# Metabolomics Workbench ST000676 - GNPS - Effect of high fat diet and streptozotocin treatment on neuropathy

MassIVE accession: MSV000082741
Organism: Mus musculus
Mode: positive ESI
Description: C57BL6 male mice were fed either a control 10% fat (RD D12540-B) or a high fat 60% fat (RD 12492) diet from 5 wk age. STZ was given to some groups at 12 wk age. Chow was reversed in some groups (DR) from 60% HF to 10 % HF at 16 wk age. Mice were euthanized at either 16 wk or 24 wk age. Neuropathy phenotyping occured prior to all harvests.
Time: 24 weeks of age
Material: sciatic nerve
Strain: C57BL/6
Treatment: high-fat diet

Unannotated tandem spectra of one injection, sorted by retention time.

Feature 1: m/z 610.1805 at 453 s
221.0823/75; 266.9988/59; 281.0511/89; 311.2564/151; 313.2727/69; 337.2735/81; 339.2906/196; 355.0705/350; 575.5035/438; 610.1828/999

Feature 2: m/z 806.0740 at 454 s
184.0726/999; 392.2928/153; 393.2965/152; 413.3024/298; 414.3076/354; 415.3144/35; 626.6043/35; 664.5788/184; 665.5699/34; 803.0613/39

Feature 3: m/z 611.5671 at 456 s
311.2557/92; 312.2614/104; 313.2735/260; 314.2770/264; 337.2741/210; 338.2773/264; 339.2894/100; 340.2913/114; 576.5063/999; 594.5110/95

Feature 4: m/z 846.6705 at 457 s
184.0726/76; 661.6121/999; 788.6158/725

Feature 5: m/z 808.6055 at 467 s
252.2681/50; 264.2684/354; 282.2785/42; 382.3677/28; 616.6033/159; 628.6032/999; 630.6190/177; 646.6151/362; 790.6569/56; 806.0884/32

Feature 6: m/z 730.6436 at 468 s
265.2519/84; 294.3143/124; 307.2986/179; 339.2878/901; 392.2903/999; 462.2968/263; 466.3290/88; 589.5527/793; 712.5629/178; 728.2480/57

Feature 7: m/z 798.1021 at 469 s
262.2522/192; 263.2562/141; 599.6034/110; 616.5933/71; 617.6041/431; 657.5786/73; 779.6585/999; 780.6364/54; 780.6593/88; 798.0913/56

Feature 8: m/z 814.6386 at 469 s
86.0967/32; 124.9990/83; 184.0719/999; 184.8547/32; 184.9605/66; 185.0742/381; 613.6077/25; 652.6226/29; 796.6772/341; 812.0906/166

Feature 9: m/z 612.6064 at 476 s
264.2682/529; 313.2731/495; 339.2894/504; 577.5177/955; 595.5313/84; 612.6066/999

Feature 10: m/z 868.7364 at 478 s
59.0626/28; 184.0722/12; 264.2674/26; 612.6033/33; 630.6162/121; 648.6266/20; 792.6689/291; 810.6784/88; 865.9581/11; 868.7298/999

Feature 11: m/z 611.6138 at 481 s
59.0605/163; 123.1181/70; 313.2760/722; 314.2856/281; 339.3010/351; 576.4749/51; 577.4869/102; 577.5148/999; 577.5469/153; 611.6161/209

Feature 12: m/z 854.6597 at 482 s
184.0728/58; 656.6371/17; 674.6443/232; 692.6531/419; 795.5339/13; 795.5731/20; 819.6879/37; 836.6904/25; 837.6976/35; 854.6712/999

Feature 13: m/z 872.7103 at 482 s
184.0724/71; 687.6282/999; 693.6591/37; 814.6838/289; 855.7097/40; 872.7079/706

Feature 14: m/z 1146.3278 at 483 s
341.0182/64; 355.0719/121; 371.0977/98; 429.0931/100; 445.1055/30; 445.1253/71; 687.6339/78; 1111.2458/33; 1111.3136/171; 1146.3218/999

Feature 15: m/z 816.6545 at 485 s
86.0977/8; 124.9997/21; 184.0726/246; 184.9617/16; 185.0747/70; 552.3998/11; 654.6461/10; 798.6835/21; 814.0645/52; 816.6618/999

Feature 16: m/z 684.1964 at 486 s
147.0666/16; 207.0305/23; 221.0882/45; 266.9950/20; 281.0486/39; 341.0187/178; 355.0666/103; 429.0882/237; 445.1163/20; 684.2023/999

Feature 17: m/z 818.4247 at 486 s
124.9997/30; 184.0730/999; 185.0759/342; 186.0773/144; 633.5795/53; 760.5861/55; 816.0394/71

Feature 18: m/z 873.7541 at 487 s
184.0731/181; 687.6326/89; 688.6318/999; 689.6475/24; 815.6984/928

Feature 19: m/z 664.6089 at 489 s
288.2424/98; 339.2889/139; 341.3028/407; 342.3082/641; 343.3113/370; 362.2781/102; 363.2856/97; 365.3048/154; 629.5439/999; 647.5505/751

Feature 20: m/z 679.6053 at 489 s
59.0624/156; 379.2856/209; 380.2848/355; 381.3022/568; 382.3038/678; 407.3133/522; 408.3129/745; 574.4877/999; 602.5281/291; 662.5471/247

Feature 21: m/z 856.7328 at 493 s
618.6171/54; 658.6367/58; 659.6022/54; 675.6453/22; 676.6521/80; 694.6646/35; 780.6697/146; 798.6820/50; 838.7000/316; 856.7312/999

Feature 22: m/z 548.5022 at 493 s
107.0491/137; 149.0591/341; 163.1128/39; 167.0696/174; 205.1236/22; 219.1762/30; 419.3519/776; 475.4165/999; 531.4830/141; 548.5064/818

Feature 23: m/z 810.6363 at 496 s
252.2682/86; 264.2682/354; 282.2792/53; 384.3843/84; 618.6189/238; 630.6172/999; 632.6342/282; 648.6284/547; 792.6722/89; 808.0944/64

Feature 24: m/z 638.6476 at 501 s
264.2604/37; 284.2957/79; 339.2861/110; 341.3012/89; 602.6266/75; 603.5339/353; 603.5693/53; 620.6318/634; 621.2938/54; 638.6418/999

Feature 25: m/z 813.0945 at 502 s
264.2676/250; 282.2786/68; 602.6234/62; 614.6221/323; 616.6378/72; 632.6320/717; 633.6420/58; 650.6444/132; 794.6851/999; 795.6885/195

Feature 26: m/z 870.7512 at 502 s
59.0627/38; 184.0724/46; 264.2682/34; 614.6215/40; 632.6331/157; 650.6412/27; 794.6866/360; 812.6966/114; 867.9679/18; 870.7424/999

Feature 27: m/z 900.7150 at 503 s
184.0712/68; 632.6304/101; 633.6371/163; 715.6606/92; 794.6847/209; 795.6895/527; 812.6977/117; 813.6989/291; 813.7418/43; 842.6619/999

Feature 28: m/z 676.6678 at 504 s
264.2681/264; 282.2806/45; 292.2993/53; 355.3191/35; 640.6309/85; 658.6409/999; 659.5809/24

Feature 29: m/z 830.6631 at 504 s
184.0729/158; 632.6325/25; 633.6324/14; 650.6442/251; 668.6539/518; 795.6885/42; 812.6891/19; 813.7021/50; 828.0270/12; 830.6678/999

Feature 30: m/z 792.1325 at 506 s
184.0730/999; 185.0757/297; 264.2664/122; 369.3380/121; 493.3826/313; 594.5862/322; 606.5508/632; 607.5499/119; 612.6075/298; 734.5561/95
